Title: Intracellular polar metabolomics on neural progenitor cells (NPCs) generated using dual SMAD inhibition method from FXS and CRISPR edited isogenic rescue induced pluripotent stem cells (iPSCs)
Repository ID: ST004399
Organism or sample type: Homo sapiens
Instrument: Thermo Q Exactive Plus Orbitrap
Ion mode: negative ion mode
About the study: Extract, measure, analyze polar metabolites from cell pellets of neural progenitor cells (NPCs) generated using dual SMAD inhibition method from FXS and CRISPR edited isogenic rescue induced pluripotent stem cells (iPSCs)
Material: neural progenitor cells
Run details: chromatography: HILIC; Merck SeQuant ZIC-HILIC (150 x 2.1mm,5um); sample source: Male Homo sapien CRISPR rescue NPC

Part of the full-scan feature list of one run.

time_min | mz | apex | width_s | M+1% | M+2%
7.97 | 428.215 | 8.4e4 | 13 | 24 | -
7.98 | 73.028 | 7.6e5 | 14 | - | -
7.98 | 171.067 | 6.3e5 | 18 | - | -
7.98 | 186.078 | 5.0e5 | 18 | - | -
7.98 | 318.096 | 4.5e5 | 11 | 6 | -
7.98 | 189.077 | 3.2e5 | 16 | - | -
7.98 | 198.078 | 3.2e5 | 18 | - | -
7.98 | 213.089 | 2.8e5 | 17 | - | -
7.98 | 214.073 | 2.4e5 | 18 | - | -
7.98 | 210.078 | 2.3e5 | 17 | - | -
7.98 | 146.071 | 2.2e5 | 17 | - | -
7.98 | 183.067 | 2.1e5 | 10 | - | -
7.98 | 135.055 | 1.9e5 | 23 | - | -
7.98 | 93.044 | 1.6e5 | 17 | - | -
7.98 | 387.165 | 1.5e5 | 10 | 24 | -
7.98 | 151.039 | 1.5e5 | 35 | - | -
7.98 | 161.082 | 1.5e5 | 11 | - | -
7.98 | 166.050 | 1.4e5 | 51 | - | -
7.98 | 211.073 | 1.3e5 | 11 | - | -
7.98 | 307.114 | 1.3e5 | 10 | - | -
7.98 | 169.051 | 1.2e5 | 9 | - | -
7.98 | 204.088 | 1.2e5 | 16 | - | -
7.98 | 203.056 | 1.2e5 | 14 | - | -
7.98 | 110.071 | 1.1e5 | 9 | - | -
7.98 | 185.046 | 1.1e5 | 17 | - | -
7.98 | 103.998 | 1.1e5 | 20 | - | -
7.98 | 94.992 | 9.5e4 | 6 | - | -
7.98 | 148.990 | 8.7e4 | 11 | - | -
7.98 | 86.031 | 8.6e4 | 21 | - | -
7.98 | 341.150 | 8.6e4 | 10 | - | -
7.98 | 170.081 | 8.5e4 | 10 | - | -
7.98 | 118.979 | 8.4e4 | 10 | - | -
7.98 | 148.032 | 7.8e4 | 13 | - | -
7.98 | 252.100 | 7.5e4 | 7 | - | -
7.99 | 256.095 | 3.3e5 | 11 | - | -
7.99 | 283.114 | 2.6e5 | 7 | - | -
7.99 | 382.551 | 1.9e5 | 10 | - | -
7.99 | 310.126 | 1.7e5 | 9 | 32 | -
7.99 | 226.048 | 7.3e4 | 10 | - | -
8.01 | 192.087 | 6.9e5 | 14 | - | -
8.01 | 197.021 | 3.3e5 | 10 | - | -
8.01 | 173.957 | 2.6e5 | 16 | - | -
8.01 | 237.091 | 2.6e5 | 20 | 18 | -
8.01 | 133.040 | 2.4e5 | 17 | - | -
8.01 | 146.035 | 2.1e5 | 16 | - | -
8.01 | 116.024 | 1.9e5 | 17 | - | -
8.01 | 239.140 | 1.9e5 | 26 | 10 | -
8.01 | 242.080 | 1.7e5 | 11 | - | -
8.01 | 89.013 | 1.5e5 | 14 | - | -
8.01 | 230.104 | 1.1e5 | 10 | - | -
8.01 | 162.077 | 1.0e5 | 9 | - | -
8.01 | 359.120 | 7.7e4 | 7 | - | -
8.01 | 298.990 | 7.7e4 | 11 | - | -
8.01 | 361.007 | 2.0e5 | 9 | 12 | -
8.01 | 353.073 | 1.3e5 | 10 | 9 | -
8.03 | 282.066 | 1.8e5 | 11 | - | -
8.03 | 366.109 | 1.4e5 | 10 | - | -
8.03 | 152.995 | 1.2e5 | 10 | - | -
8.03 | 166.017 | 9.4e4 | 14 | - | -
8.03 | 360.011 | 7.6e4 | 10 | - | -
8.04 | 367.105 | 6.1e5 | 10 | 13 | 3
8.04 | 254.015 | 2.3e5 | 13 | - | -
8.06 | 83.012 | 7.2e5 | 40 | - | -
8.06 | 202.072 | 4.0e5 | 23 | - | -
8.06 | 130.086 | 2.8e5 | 175 | - | -
8.06 | 109.003 | 2.6e5 | 57 | - | -
8.06 | 347.026 | 2.3e5 | 11 | 11 | -
8.06 | 174.954 | 2.1e5 | 16 | - | -
8.06 | 156.066 | 1.5e5 | 17 | - | -
8.06 | 96.055 | 1.5e5 | 7 | - | -
8.06 | 216.051 | 1.5e5 | 10 | - | -
8.06 | 140.071 | 1.3e5 | 51 | - | -
8.06 | 265.148 | 1.2e5 | 14 | 12 | -
8.06 | 110.974 | 1.1e5 | 17 | - | -
8.06 | 138.030 | 1.1e5 | 9 | - | -
8.06 | 120.995 | 1.1e5 | 13 | - | -
8.06 | 220.028 | 1.1e5 | 9 | - | -
8.06 | 130.013 | 9.7e4 | 7 | - | -
8.06 | 125.899 | 8.2e4 | 7 | - | -
8.06 | 319.027 | 4.4e5 | 7 | - | -
8.06 | 429.152 | 7.2e4 | 14 | - | -
8.08 | 96.976 | 7.5e5 | 4 | - | -
8.08 | 325.125 | 4.8e5 | 8 | 11 | -
8.08 | 120.065 | 4.3e5 | 38 | - | -
8.08 | 173.046 | 3.0e5 | 24 | - | -
8.08 | 231.098 | 2.7e5 | 14 | 19 | -
8.08 | 152.001 | 2.0e5 | 20 | - | -
8.08 | 140.034 | 1.7e5 | 64 | - | -
8.08 | 156.029 | 1.3e5 | 30 | - | -
8.08 | 91.039 | 9.2e4 | 9 | - | -
8.08 | 295.032 | 8.9e4 | 11 | - | -
8.08 | 397.004 | 8.9e4 | 7 | - | -
8.08 | 281.978 | 8.6e4 | 7 | - | -
8.08 | 244.988 | 8.5e4 | 6 | - | -
8.08 | 234.008 | 8.6e4 | 13 | - | -
8.10 | 175.013 | 5.8e5 | 21 | - | -
8.10 | 257.078 | 2.9e5 | 12 | - | -
8.10 | 337.089 | 2.7e5 | 7 | 6 | -
8.10 | 363.074 | 2.6e5 | 8 | - | -
8.10 | 242.991 | 1.4e5 | 9 | - | -
8.10 | 163.049 | 1.0e5 | 17 | - | -
8.10 | 288.076 | 8.0e4 | 6 | - | -
8.10 | 134.017 | 7.4e4 | 10 | - | -
8.11 | 424.033 | 9.4e4 | 10 | - | -
8.11 | 362.078 | 7.7e4 | 8 | - | -
8.13 | 82.028 | 6.8e5 | 13 | - | -
8.13 | 319.078 | 4.8e5 | 7 | 11 | 3
8.13 | 313.113 | 4.0e5 | 10 | 14 | -
8.13 | 200.056 | 3.5e5 | 16 | - | -
8.13 | 123.901 | 2.6e5 | 37 | - | -
8.13 | 209.030 | 2.5e5 | 34 | - | -
8.13 | 240.051 | 1.9e5 | 13 | - | -
8.13 | 94.983 | 1.6e5 | 7 | - | -
8.13 | 171.138 | 1.4e5 | 57 | - | -
8.13 | 352.089 | 1.4e5 | 7 | - | -
8.13 | 320.062 | 8.8e4 | 4 | - | -
8.13 | 152.071 | 8.1e4 | 13 | - | -
8.13 | 300.040 | 1.3e5 | 17 | - | -
8.13 | 459.170 | 1.1e5 | 10 | 29 | -
8.15 | 120.055 | 8.0e5 | 8 | - | -
8.15 | 159.067 | 6.6e5 | 7 | - | -
8.15 | 105.045 | 6.2e5 | 7 | - | -
8.15 | 144.056 | 3.3e5 | 7 | - | -
8.15 | 201.077 | 2.0e5 | 7 | - | -
8.15 | 157.013 | 1.8e5 | 24 | - | -
8.15 | 470.061 | 1.7e5 | 10 | - | -
8.15 | 161.008 | 1.7e5 | 16 | - | -
8.15 | 185.046 | 1.4e5 | 6 | - | -
8.15 | 276.064 | 1.3e5 | 8 | - | -
8.15 | 282.029 | 1.3e5 | 8 | - | -
8.15 | 147.055 | 1.2e5 | 23 | - | -
8.15 | 365.135 | 9.2e4 | 13 | - | -
8.15 | 152.034 | 9.0e4 | 6 | - | -
8.15 | 249.089 | 8.6e4 | 8 | - | -
8.15 | 95.009 | 8.0e4 | 6 | - | -
8.15 | 137.071 | 7.5e4 | 6 | - | -
8.15 | 336.105 | 7.3e4 | 6 | - | -
8.17 | 96.976 | 8.4e5 | 6 | - | -
8.17 | 185.041 | 1.8e5 | 16 | - | -
8.17 | 126.018 | 1.6e5 | 28 | - | -
8.17 | 385.063 | 1.2e5 | 23 | - | -
8.17 | 368.056 | 8.3e4 | 4 | - | -
8.17 | 111.044 | 7.3e4 | 8 | - | -
8.17 | 290.088 | 7.2e4 | 11 | - | -
8.18 | 522.088 | 1.0e5 | 8 | - | -
8.20 | 108.019 | 5.9e5 | 4 | - | -
8.20 | 150.066 | 5.7e5 | 7 | - | -
8.20 | 125.034 | 5.7e5 | 14 | - | -
8.20 | 145.055 | 5.4e5 | 11 | - | -
8.20 | 110.035 | 5.0e5 | 8 | - | -
8.20 | 74.023 | 4.9e5 | 17 | - | -
8.20 | 162.066 | 4.8e5 | 6 | - | -
8.20 | 160.051 | 3.8e5 | 7 | - | -
8.20 | 175.038 | 3.6e5 | 11 | - | -
8.20 | 146.035 | 3.5e5 | 6 | - | -
8.20 | 99.019 | 3.5e5 | 4 | - | -
8.20 | 151.050 | 2.3e5 | 36 | - | -
8.20 | 138.066 | 1.7e5 | 10 | - | -
8.20 | 278.999 | 1.6e5 | 16 | - | -
8.20 | 162.077 | 1.5e5 | 10 | - | -
8.20 | 232.084 | 1.3e5 | 4 | - | -
8.20 | 167.034 | 1.2e5 | 10 | - | -
8.20 | 100.003 | 1.1e5 | 13 | - | -
8.20 | 155.035 | 1.1e5 | 6 | - | -
8.20 | 223.073 | 1.0e5 | 24 | - | -
8.20 | 353.062 | 1.0e5 | 10 | - | -
8.20 | 253.084 | 8.3e4 | 26 | - | -
8.20 | 254.006 | 7.9e4 | 14 | - | -
8.20 | 258.100 | 7.8e4 | 4 | - | -
8.22 | 101.071 | 4.1e5 | 13 | - | -
8.22 | 102.018 | 2.3e5 | 30 | - | -
8.22 | 122.043 | 1.7e5 | 16 | - | -
8.22 | 375.038 | 1.5e5 | 11 | 12 | -
8.22 | 201.019 | 1.4e5 | 14 | - | -
8.22 | 375.003 | 9.6e4 | 10 | - | -
8.22 | 180.066 | 7.8e4 | 6 | - | -
8.22 | 259.057 | 7.5e4 | 10 | - | -
8.23 | 313.100 | 9.5e4 | 13 | - | -
8.24 | 167.043 | 6.4e5 | 16 | - | -
8.24 | 146.058 | 5.8e5 | 13 | - | -
8.24 | 358.047 | 5.4e5 | 10 | - | -
8.24 | 234.991 | 5.0e5 | 21 | 12 | 2
8.24 | 838.134 | 3.1e5 | 10 | - | -
8.24 | 367.052 | 2.7e5 | 22 | - | -
8.24 | 330.980 | 2.2e5 | 24 | - | -
8.24 | 84.044 | 2.1e5 | 13 | - | -
8.24 | 168.014 | 2.0e5 | 13 | - | -
8.24 | 150.055 | 1.3e5 | 11 | - | -
8.24 | 97.181 | 1.2e5 | 18 | - | -
8.24 | 393.013 | 1.2e5 | 11 | 14 | -
8.24 | 88.987 | 1.0e5 | 13 | - | -
8.27 | 365.036 | 6.0e5 | 13 | 14 | 7
8.27 | 95.024 | 4.5e5 | 10 | - | -
8.27 | 72.992 | 2.2e5 | 48 | - | -
8.27 | 343.076 | 2.1e5 | 14 | - | -
8.27 | 97.039 | 2.0e5 | 13 | - | -
8.27 | 114.027 | 1.8e5 | 10 | - | -
8.27 | 96.044 | 1.6e5 | 18 | - | -
8.27 | 73.568 | 1.3e5 | 7 | - | -
8.27 | 154.998 | 8.9e4 | 6 | - | -
8.27 | 238.072 | 8.7e4 | 18 | - | -
8.27 | 185.111 | 8.3e4 | 8 | - | -
8.27 | 95.009 | 7.2e4 | 8 | - | -
8.27 | 373.039 | 2.7e5 | 9 | - | -
8.29 | 93.033 | 6.0e5 | 71 | - | -
8.29 | 175.040 | 3.0e5 | 8 | - | -
8.29 | 213.089 | 2.3e5 | 4 | - | -
8.29 | 147.055 | 1.8e5 | 4 | - | -
8.29 | 199.170 | 1.7e5 | 60 | - | -
8.29 | 171.102 | 1.5e5 | 48 | - | -
8.29 | 192.022 | 1.3e5 | 13 | - | -
8.29 | 94.975 | 1.2e5 | 6 | - | -
8.29 | 146.024 | 1.1e5 | 6 | - | -
8.29 | 121.032 | 1.0e5 | 7 | - | -
8.29 | 267.100 | 9.0e4 | 7 | - | -
8.29 | 437.020 | 7.8e4 | 10 | - | -
8.30 | 379.069 | 1.2e5 | 25 | 13 | -
8.32 | 115.075 | 2.7e5 | 57 | - | -
8.32 | 175.049 | 2.3e5 | 9 | - | -
8.32 | 466.124 | 2.0e5 | 10 | - | -
8.32 | 332.063 | 1.7e5 | 8 | 9 | -
8.32 | 371.083 | 1.6e5 | 10 | 8 | -
8.32 | 137.023 | 1.5e5 | 73 | - | -
8.32 | 179.082 | 1.4e5 | 13 | - | -
8.32 | 148.014 | 1.0e5 | 6 | - | -
8.32 | 314.052 | 8.6e4 | 8 | - | -
8.34 | 113.034 | 6.7e5 | 11 | - | -
8.34 | 205.061 | 1.5e5 | 11 | - | -
8.34 | 157.086 | 9.8e4 | 9 | - | -
8.34 | 81.033 | 8.6e4 | 7 | - | -
8.34 | 180.066 | 7.9e4 | 6 | - | -
8.36 | 144.065 | 7.1e5 | 7 | 11 | -
8.36 | 517.141 | 2.4e5 | 9 | 22 | 6
8.36 | 169.097 | 1.5e5 | 21 | - | -
8.36 | 353.073 | 9.4e4 | 7 | - | -
8.36 | 270.062 | 9.0e4 | 16 | - | -
8.36 | 249.055 | 7.9e4 | 11 | - | -
8.37 | 487.178 | 4.6e5 | 10 | 20 | 5
8.37 | 473.163 | 1.1e5 | 9 | 21 | -
8.39 | 81.044 | 7.2e5 | 10 | - | -
8.39 | 82.040 | 6.4e5 | 10 | - | -
8.39 | 124.050 | 6.3e5 | 10 | - | -
8.39 | 342.112 | 5.7e5 | 13 | 24 | -
8.39 | 137.035 | 5.0e5 | 13 | - | -
8.39 | 86.023 | 4.0e5 | 23 | - | -
8.39 | 138.066 | 3.2e5 | 10 | - | -
8.39 | 202.072 | 3.1e5 | 10 | - | -
8.39 | 99.019 | 2.8e5 | 13 | - | -
8.39 | 146.071 | 2.7e5 | 16 | - | -
8.39 | 152.046 | 2.5e5 | 9 | - | -
8.39 | 108.055 | 2.3e5 | 9 | - | -
8.39 | 96.008 | 2.0e5 | 14 | - | -
8.39 | 133.040 | 2.0e5 | 13 | - | -
8.39 | 111.055 | 1.9e5 | 11 | - | -
8.39 | 193.072 | 1.9e5 | 16 | - | -
8.39 | 151.050 | 1.9e5 | 13 | - | -
8.39 | 126.055 | 1.5e5 | 68 | - | -
8.39 | 141.066 | 1.5e5 | 16 | - | -
8.39 | 254.067 | 1.5e5 | 12 | - | -
8.39 | 164.082 | 1.4e5 | 9 | - | -
8.39 | 242.067 | 1.3e5 | 19 | - | -
8.39 | 136.039 | 1.2e5 | 10 | - | -
8.39 | 162.077 | 1.1e5 | 9 | - | -
8.39 | 242.104 | 1.1e5 | 3 | - | -
8.39 | 110.043 | 1.1e5 | 7 | - | -
8.39 | 232.084 | 8.4e4 | 4 | - | -
8.39 | 181.050 | 8.2e4 | 6 | - | -
8.39 | 224.056 | 7.9e4 | 20 | - | -
8.39 | 252.051 | 7.5e4 | 13 | - | -
8.39 | 364.089 | 1.8e5 | 10 | - | -
8.39 | 670.175 | 8.0e4 | 7 | - | -
8.41 | 412.032 | 3.2e5 | 9 | - | -
8.41 | 135.970 | 1.5e5 | 17 | - | -
8.41 | 138.019 | 1.2e5 | 9 | - | -
8.41 | 189.053 | 1.1e5 | 7 | - | -
8.41 | 356.976 | 1.1e5 | 13 | - | -
8.41 | 102.026 | 1.1e5 | 17 | - | -
8.41 | 406.902 | 1.0e5 | 9 | - | -
8.41 | 109.028 | 9.9e4 | 6 | - | -
8.41 | 94.991 | 9.9e4 | 10 | - | -
8.41 | 156.065 | 9.1e4 | 7 | - | -
8.41 | 530.173 | 8.6e4 | 7 | - | -
8.41 | 169.061 | 8.0e4 | 6 | - | -
8.41 | 516.134 | 7.7e4 | 9 | - | -
8.41 | 365.092 | 7.7e4 | 4 | - | -
8.41 | 471.105 | 2.9e5 | 9 | 18 | -
8.41 | 377.086 | 1.5e5 | 14 | 17 | 36
8.41 | 533.136 | 8.7e4 | 10 | 25 | -
8.41 | 431.091 | 7.3e4 | 9 | - | -
8.43 | 170.045 | 7.4e5 | 11 | - | -
8.43 | 193.035 | 3.8e5 | 11 | - | -
8.43 | 251.071 | 1.6e5 | 8 | - | -
8.43 | 192.087 | 1.6e5 | 9 | - | -
8.43 | 657.111 | 1.5e5 | 12 | - | -
8.43 | 173.957 | 1.2e5 | 16 | - | -
8.43 | 302.100 | 1.2e5 | 8 | - | -
8.43 | 117.054 | 1.1e5 | 11 | - | -
8.43 | 236.056 | 7.9e4 | 13 | - | -
8.46 | 136.050 | 8.5e5 | 10 | - | -
8.46 | 171.067 | 7.3e5 | 10 | - | -
8.46 | 133.051 | 6.6e5 | 6 | - | -
8.46 | 108.019 | 6.1e5 | 10 | - | -
8.46 | 150.066 | 5.3e5 | 14 | - | -
8.46 | 147.067 | 4.8e5 | 9 | - | -
8.46 | 154.946 | 4.1e5 | 14 | - | -
8.46 | 198.078 | 3.7e5 | 10 | - | -
8.46 | 172.062 | 3.3e5 | 16 | - | -
8.46 | 177.077 | 2.9e5 | 7 | - | -
8.46 | 173.046 | 2.9e5 | 10 | - | -
8.46 | 173.083 | 2.7e5 | 10 | - | -
8.46 | 225.089 | 2.3e5 | 3 | - | -
8.46 | 135.055 | 2.2e5 | 26 | - | -
8.46 | 184.062 | 2.1e5 | 18 | - | -
8.46 | 139.050 | 2.0e5 | 18 | - | -
8.46 | 170.996 | 2.0e5 | 16 | - | -
8.46 | 150.030 | 1.9e5 | 10 | - | -
8.46 | 196.062 | 1.8e5 | 9 | - | -
8.46 | 183.067 | 1.6e5 | 11 | - | -
8.46 | 201.078 | 1.6e5 | 6 | - | -
8.46 | 210.078 | 1.6e5 | 13 | - | -
8.46 | 203.056 | 1.5e5 | 9 | - | -
8.46 | 161.082 | 1.4e5 | 10 | - | -
8.46 | 158.071 | 1.3e5 | 6 | - | -
8.46 | 241.084 | 1.2e5 | 4 | - | -
8.46 | 295.093 | 1.1e5 | 13 | - | -
8.46 | 182.046 | 9.7e4 | 6 | - | -
8.46 | 148.014 | 8.7e4 | 7 | - | -
8.46 | 224.093 | 8.4e4 | 14 | - | -
8.46 | 244.084 | 8.4e4 | 7 | - | -
8.46 | 169.050 | 8.3e4 | 13 | - | -
8.46 | 143.070 | 8.2e4 | 7 | - | -
8.46 | 154.086 | 7.8e4 | 10 | - | -
8.46 | 278.116 | 7.5e4 | 4 | - | -
8.46 | 306.038 | 1.3e5 | 9 | - | -
8.46 | 558.154 | 1.2e5 | 10 | - | -
8.46 | 391.094 | 9.9e4 | 10 | - | -
8.46 | 636.146 | 8.9e4 | 10 | - | -
8.48 | 104.034 | 7.1e5 | 4 | - | -
8.48 | 205.159 | 1.1e5 | 24 | - | -
8.48 | 103.998 | 9.2e4 | 13 | - | -
8.48 | 135.019 | 8.6e4 | 6 | - | -
8.48 | 242.078 | 8.1e4 | 13 | - | -
8.49 | 243.062 | 3.8e5 | 13 | - | -
8.49 | 306.131 | 2.0e5 | 8 | - | -
8.49 | 306.110 | 1.5e5 | 7 | - | -
8.49 | 306.018 | 1.0e5 | 10 | - | -
8.49 | 265.083 | 7.2e4 | 11 | - | -
8.50 | 232.924 | 1.3e5 | 9 | - | -
8.50 | 153.066 | 1.2e5 | 17 | - | -
8.50 | 179.045 | 1.2e5 | 9 | - | -
8.50 | 207.014 | 1.0e5 | 9 | - | -
8.50 | 344.023 | 1.0e5 | 11 | - | -
8.50 | 181.061 | 8.5e4 | 6 | - | -
8.50 | 444.021 | 7.3e4 | 10 | - | -
8.51 | 635.142 | 4.6e5 | 13 | - | -
8.51 | 636.132 | 9.6e4 | 13 | - | -
8.51 | 637.123 | 9.0e4 | 10 | - | -
8.53 | 328.058 | 7.6e5 | 15 | - | -
8.53 | 76.519 | 3.4e5 | 11 | - | -
8.53 | 143.045 | 2.2e5 | 11 | - | -
8.53 | 366.043 | 1.8e5 | 10 | - | -
8.53 | 129.540 | 1.7e5 | 6 | - | -
8.53 | 212.075 | 1.3e5 | 20 | - | -
8.53 | 498.103 | 1.2e5 | 11 | - | -
8.53 | 165.066 | 1.1e5 | 10 | - | -
8.53 | 110.974 | 1.1e5 | 11 | - | -
8.53 | 146.024 | 9.5e4 | 10 | - | -
8.53 | 121.031 | 8.5e4 | 10 | - | -
8.53 | 194.905 | 7.7e4 | 7 | - | -
8.53 | 243.044 | 7.6e5 | 13 | 12 | -
8.53 | 262.087 | 1.2e5 | 12 | - | -
8.55 | 112.039 | 7.5e5 | 9 | - | -
8.55 | 254.078 | 4.0e5 | 10 | - | -
8.55 | 74.992 | 3.6e5 | 7 | - | -
8.55 | 328.046 | 2.6e5 | 9 | - | -
8.55 | 177.033 | 2.5e5 | 13 | - | -
8.55 | 304.061 | 2.1e5 | 11 | - | -
8.55 | 305.045 | 2.1e5 | 10 | - | -
8.55 | 264.109 | 1.9e5 | 6 | - | -
8.55 | 228.098 | 1.7e5 | 10 | - | -
8.55 | 261.055 | 1.2e5 | 9 | - | -
8.55 | 209.056 | 1.1e5 | 7 | - | -
8.55 | 163.039 | 1.0e5 | 6 | - | -
8.55 | 361.996 | 9.4e4 | 12 | - | -
8.55 | 260.089 | 9.1e4 | 11 | - | -
8.56 | 305.909 | 1.6e5 | 9 | - | -
8.56 | 289.069 | 1.2e5 | 10 | - | -
8.56 | 344.032 | 1.1e5 | 13 | - | -
8.56 | 488.028 | 8.5e4 | 11 | - | -
8.58 | 129.031 | 5.3e5 | 10 | - | -
8.58 | 382.100 | 3.6e5 | 9 | 15 | -
8.58 | 210.088 | 1.6e5 | 10 | - | -
8.58 | 488.162 | 1.1e5 | 8 | - | -
8.58 | 651.109 | 8.8e4 | 13 | - | -
8.58 | 329.062 | 8.6e4 | 16 | - | -
8.58 | 132.041 | 7.7e4 | 9 | - | -
8.58 | 306.062 | 6.8e5 | 11 | - | -
8.58 | 338.067 | 2.0e5 | 10 | - | -
8.58 | 618.253 | 9.6e4 | 10 | - | -
8.58 | 550.129 | 7.7e4 | 8 | - | -
